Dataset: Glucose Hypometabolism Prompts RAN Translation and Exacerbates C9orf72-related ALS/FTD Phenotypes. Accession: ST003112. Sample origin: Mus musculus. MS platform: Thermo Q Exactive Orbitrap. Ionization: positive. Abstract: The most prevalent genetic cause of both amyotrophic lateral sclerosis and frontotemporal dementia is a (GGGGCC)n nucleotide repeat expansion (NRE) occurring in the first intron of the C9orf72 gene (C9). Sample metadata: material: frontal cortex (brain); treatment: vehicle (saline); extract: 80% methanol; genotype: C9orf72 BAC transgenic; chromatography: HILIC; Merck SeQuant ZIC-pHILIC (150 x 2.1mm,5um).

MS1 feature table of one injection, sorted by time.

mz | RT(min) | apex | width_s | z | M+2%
151.086 | 11.48 | 1.4e5 | 13 | - | -
275.134 | 11.48 | 1.3e5 | 12 | - | -
267.081 | 11.48 | 1.3e5 | 8 | - | -
84.080 | 11.48 | 1.0e5 | 22 | - | -
297.034 | 11.48 | 9.9e4 | 4 | - | -
391.100 | 11.48 | 9.0e4 | 7 | - | -
156.026 | 11.48 | 8.6e4 | 9 | - | -
422.104 | 11.48 | 7.5e4 | 5 | - | -
400.145 | 11.48 | 7.4e4 | 6 | - | -
100.112 | 11.48 | 7.3e4 | 6 | - | -
366.113 | 11.48 | 7.0e4 | 7 | - | -
487.205 | 11.48 | 6.8e4 | 12 | - | -
139.086 | 11.48 | 6.3e4 | 14 | - | -
213.087 | 11.48 | 5.3e4 | 13 | - | -
184.089 | 11.48 | 4.7e4 | 21 | - | -
308.062 | 11.48 | 2.5e4 | 11 | - | -
241.030 | 11.50 | 3.0e5 | 13 | - | -
233.139 | 11.50 | 2.9e5 | 13 | - | -
288.118 | 11.50 | 2.8e5 | 12 | - | -
242.063 | 11.50 | 1.9e5 | 9 | - | -
233.133 | 11.50 | 1.5e5 | 12 | - | -
184.065 | 11.50 | 1.4e5 | 23 | - | -
133.060 | 11.50 | 1.3e5 | 26 | - | -
202.122 | 11.50 | 1.1e5 | 379 | - | -
173.128 | 11.50 | 8.0e4 | 8 | - | -
440.132 | 11.50 | 7.7e4 | 15 | - | -
137.065 | 11.50 | 7.4e4 | 174 | - | -
380.129 | 11.50 | 7.0e4 | 6 | - | -
279.118 | 11.50 | 5.2e4 | 23 | - | -
203.052 | 11.52 | 3.6e5 | 9 | - | -
244.079 | 11.52 | 2.6e5 | 8 | - | -
305.026 | 11.52 | 2.6e5 | 16 | - | -
198.097 | 11.52 | 2.5e5 | 13 | - | -
255.058 | 11.52 | 2.1e5 | 8 | - | -
184.081 | 11.52 | 1.7e5 | 17 | - | -
142.018 | 11.52 | 1.4e5 | 8 | - | -
199.180 | 11.52 | 9.4e4 | 220 | - | -
114.055 | 11.52 | 8.4e4 | 368 | - | -
332.155 | 11.52 | 8.0e4 | 11 | - | -
147.082 | 11.52 | 6.8e4 | 19 | - | -
